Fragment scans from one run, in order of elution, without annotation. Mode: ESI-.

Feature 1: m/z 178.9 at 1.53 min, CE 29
134.6   999
160.9   626
143.0   359
88.7   236
118.9   206
132.9   115
112.8   86
130.9   76
106.7   70
86.8   67
148.9   55
100.9   37
124.9   33
70.9   28
158.8   28
179.0   25

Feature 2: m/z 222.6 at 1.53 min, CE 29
178.9   999
178.3   250
208.9   193
163.0   125
223.0   113
210.0   84
203.9   67
160.8   62
200.2   53
186.1   47
80.8   42
177.0   41
190.7   40
194.9   27
207.2   26
100.8   23
183.1   22

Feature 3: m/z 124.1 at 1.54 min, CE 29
61.7   999
79.6   776
123.8   481
104.9   185
103.7   87
91.9   77
105.7   62
96.8   46
92.8   39
88.7   28
59.9   22
81.0   20

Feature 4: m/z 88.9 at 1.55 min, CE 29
88.8   999
87.9   153

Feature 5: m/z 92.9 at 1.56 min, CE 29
92.8   999
72.9   12
59.0   2

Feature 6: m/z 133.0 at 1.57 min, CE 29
132.9   999
114.8   25

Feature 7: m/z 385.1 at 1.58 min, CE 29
223.0   999

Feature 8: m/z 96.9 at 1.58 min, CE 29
96.7   999
52.6   25

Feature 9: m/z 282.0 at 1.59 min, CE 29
149.9   999
150.9   62
132.8   29

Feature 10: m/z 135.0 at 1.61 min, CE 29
133.8   999
134.9   61

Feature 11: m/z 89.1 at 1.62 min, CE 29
88.8   999
87.8   107

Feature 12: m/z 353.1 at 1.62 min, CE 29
190.8   999
178.9   68
191.9   43

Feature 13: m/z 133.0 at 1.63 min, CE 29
133.0   999
114.8   30

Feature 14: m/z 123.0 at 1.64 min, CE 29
122.9   999
77.8   90
103.6   71
58.7   40
79.7   37
92.7   31
94.9   28
59.9   15
87.0   9
105.9   8
104.9   8
92.0   7

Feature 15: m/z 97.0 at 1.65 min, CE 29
96.7   999
52.7   25

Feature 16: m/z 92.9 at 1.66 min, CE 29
92.8   999
71.9   2

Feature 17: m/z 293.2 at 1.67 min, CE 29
130.8   999
112.9   92
173.0   81
131.9   69
100.7   53
118.8   45
142.9   29
139.1   28
88.8   24
249.0   24
202.9   21

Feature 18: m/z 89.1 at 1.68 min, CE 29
88.7   999
75.9   1
61.0   1

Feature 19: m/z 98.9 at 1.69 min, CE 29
98.5   999
54.7   25

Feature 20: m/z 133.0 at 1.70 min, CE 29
132.9   999
114.9   40

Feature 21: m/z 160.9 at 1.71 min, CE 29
116.9   999
130.8   340
100.9   160
112.8   157
132.9   146
160.9   136
142.9   110
96.8   98
88.8   85
72.9   51
116.2   49
84.8   47
114.8   45
98.8   41
58.8   41
82.8   27
102.9   24
128.8   24

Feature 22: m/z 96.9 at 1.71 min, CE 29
96.7   999
52.8   31

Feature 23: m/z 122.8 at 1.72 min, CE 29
122.9   999
59.0   75
77.9   71
104.0   44
104.8   35

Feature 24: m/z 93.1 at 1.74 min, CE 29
92.8   999
72.9   4
60.0   1

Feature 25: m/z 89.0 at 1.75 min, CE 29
88.7   999
87.8   103

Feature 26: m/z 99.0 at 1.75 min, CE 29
98.7   999
54.8   40

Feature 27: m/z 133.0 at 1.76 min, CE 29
132.9   999
114.9   39

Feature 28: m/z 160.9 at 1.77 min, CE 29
116.6   999
130.7   328
132.7   177
113.0   163
161.1   139
100.7   111
142.9   108
96.8   77
72.8   70
88.8   57
58.7   53
128.8   47
114.9   37
84.8   36
86.8   34
82.7   31
70.7   31
102.8   27
98.8   24
124.9   23

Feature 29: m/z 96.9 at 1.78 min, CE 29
96.6   999
52.7   30

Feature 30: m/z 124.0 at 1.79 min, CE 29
61.8   999
79.7   712
123.9   444
104.8   181
103.9   88
91.8   51
78.5   49
105.7   41
90.8   29
59.8   28

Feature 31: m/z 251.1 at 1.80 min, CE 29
160.8   999
100.9   97
112.8   53
158.9   45
142.9   34

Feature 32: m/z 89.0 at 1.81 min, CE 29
88.8   999
74.9   6

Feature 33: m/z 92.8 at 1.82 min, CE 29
92.8   999
60.9   4

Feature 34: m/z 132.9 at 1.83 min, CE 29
132.9   999
115.0   43

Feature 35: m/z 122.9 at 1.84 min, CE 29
123.0   999
94.0   64
78.0   37
58.9   32
59.9   31
104.8   26
90.9   20
104.0   16

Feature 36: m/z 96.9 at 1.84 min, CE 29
96.7   999
52.7   28

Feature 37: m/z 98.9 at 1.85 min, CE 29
98.6   999
54.8   35

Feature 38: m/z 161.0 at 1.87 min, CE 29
116.8   999
131.0   344
112.9   186
133.0   165
142.8   137
100.8   132
161.0   126
88.8   98
72.8   76
96.9   73
58.8   46
82.9   37
132.0   28
115.0   27
85.0   22

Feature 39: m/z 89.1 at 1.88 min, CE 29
88.7   999
75.9   1
61.0   1

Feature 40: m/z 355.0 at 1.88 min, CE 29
311.0   999

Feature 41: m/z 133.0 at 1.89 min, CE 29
132.9   999
114.8   42
88.9   6

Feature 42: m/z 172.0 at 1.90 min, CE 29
153.9   999
172.0   952
153.0   353
72.8   28

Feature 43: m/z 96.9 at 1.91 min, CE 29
96.7   999
52.6   23

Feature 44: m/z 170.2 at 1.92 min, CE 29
153.0   999
151.9   559
170.0   325
154.0   54
71.9   41

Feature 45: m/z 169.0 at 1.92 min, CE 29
151.9   999
153.0   461
169.1   197
71.8   33

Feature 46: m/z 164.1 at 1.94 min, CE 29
163.9   999
146.9   890
71.9   23

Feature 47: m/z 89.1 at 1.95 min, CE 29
74.9   999
75.9   24

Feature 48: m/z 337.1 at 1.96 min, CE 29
190.9   999
163.0   70

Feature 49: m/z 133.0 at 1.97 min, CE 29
132.9   999
114.9   42

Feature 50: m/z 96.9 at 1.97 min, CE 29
96.7   999
52.8   25

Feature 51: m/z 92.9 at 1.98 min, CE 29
92.7   999
73.0   6

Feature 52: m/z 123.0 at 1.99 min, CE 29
122.9   999
103.8   59
79.9   51
78.7   46
104.9   44
101.7   25
78.0   22

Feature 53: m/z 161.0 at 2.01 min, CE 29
116.8   999
130.9   580
132.8   322
112.9   238
100.8   225
142.9   173
88.8   153
96.8   147
161.1   141
72.8   140
70.8   78
58.7   74
84.8   73
82.7   63
114.9   60
86.8   55
98.6   44
128.7   43
129.8   32
146.9   31
142.0   20

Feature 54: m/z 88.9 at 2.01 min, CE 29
88.8   999
58.9   1

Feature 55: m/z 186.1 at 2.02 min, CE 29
125.0   999
186.0   92
167.0   73
126.0   69
168.0   52
141.0   40
169.0   36
124.0   27
147.8   23
146.9   20

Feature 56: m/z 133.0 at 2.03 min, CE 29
132.9   999
114.9   42

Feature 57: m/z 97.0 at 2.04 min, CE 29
96.7   999
52.7   37

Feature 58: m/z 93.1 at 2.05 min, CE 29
92.9   999
73.8   13

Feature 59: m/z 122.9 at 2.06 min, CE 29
122.9   999
104.9   164
59.7   81
77.9   55
103.8   33
58.7   32
107.6   32
102.0   23
75.0   16
102.9   10
70.0   9
94.9   8

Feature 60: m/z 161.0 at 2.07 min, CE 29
116.8   999
130.8   528
132.7   246
100.9   226
112.8   224
96.7   177
161.0   176
88.8   168
72.7   114
142.9   95
98.7   63
130.2   54
84.8   51
58.9   50
114.7   49
70.7   41
125.0   32
142.2   32
102.9   26
128.9   25
82.8   24

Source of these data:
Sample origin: Nicotiana tabacum
Method: LC-MS negative ion mode, Thermo LTQ
Material: leaf
Strain: White Burley
Title: M-CMV infected Nicotiana tabacum
